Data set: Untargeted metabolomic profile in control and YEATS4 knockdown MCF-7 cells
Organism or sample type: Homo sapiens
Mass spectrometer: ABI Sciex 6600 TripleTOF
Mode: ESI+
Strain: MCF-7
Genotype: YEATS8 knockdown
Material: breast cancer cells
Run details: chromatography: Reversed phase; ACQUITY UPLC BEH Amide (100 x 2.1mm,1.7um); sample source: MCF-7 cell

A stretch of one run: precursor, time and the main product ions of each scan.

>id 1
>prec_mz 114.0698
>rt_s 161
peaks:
43.030, 995 | 44.052, 9999
$$$$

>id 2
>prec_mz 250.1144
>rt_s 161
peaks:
44.051, 704 | 86.073, 491 | 114.070, 9999
$$$$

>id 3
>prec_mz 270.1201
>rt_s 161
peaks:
114.070, 1285 | 136.068, 9999 | 137.068, 3813 | 138.070, 1462
$$$$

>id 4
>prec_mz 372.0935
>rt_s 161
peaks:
136.066, 9999 | 137.066, 1009 | 191.026, 646
$$$$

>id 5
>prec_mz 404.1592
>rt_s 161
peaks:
136.066, 9999 | 268.117, 1905
$$$$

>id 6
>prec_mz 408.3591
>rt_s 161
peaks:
60.083, 434 | 86.099, 887 | 125.004, 995 | 136.066, 9999
184.078, 602 | 268.117, 1566
$$$$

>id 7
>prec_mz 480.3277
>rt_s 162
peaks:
60.080, 468 | 86.097, 2663 | 104.110, 9999 | 125.002, 1173
166.069, 651 | 181.028, 2052 | 184.074, 2332 | 240.106, 2391
339.299, 7026 | 408.339, 2619
$$$$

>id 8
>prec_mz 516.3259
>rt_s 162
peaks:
86.102, 1122 | 104.111, 1122 | 146.985, 5898 | 184.076, 449
311.272, 1688 | 333.250, 673 | 339.317, 673 | 457.245, 9999
473.326, 673 | 480.366, 6196 | 516.329, 4775
$$$$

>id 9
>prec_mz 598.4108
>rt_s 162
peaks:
104.110, 6410 | 184.078, 7621 | 580.397, 1675 | 598.418, 9999
$$$$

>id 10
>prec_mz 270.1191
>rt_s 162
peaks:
136.068, 9999 | 137.069, 3454 | 138.070, 1534
$$$$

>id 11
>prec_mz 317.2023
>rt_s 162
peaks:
81.070, 906 | 95.088, 544 | 97.011, 906 | 121.102, 544
132.016, 544 | 136.068, 9999 | 137.069, 2253 | 138.073, 725
147.089, 725 | 196.174, 3261 | 237.147, 725 | 254.169, 3112
272.180, 1463 | 300.177, 725
$$$$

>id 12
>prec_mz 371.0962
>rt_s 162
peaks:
112.054, 3628 | 136.064, 9999 | 190.027, 464
$$$$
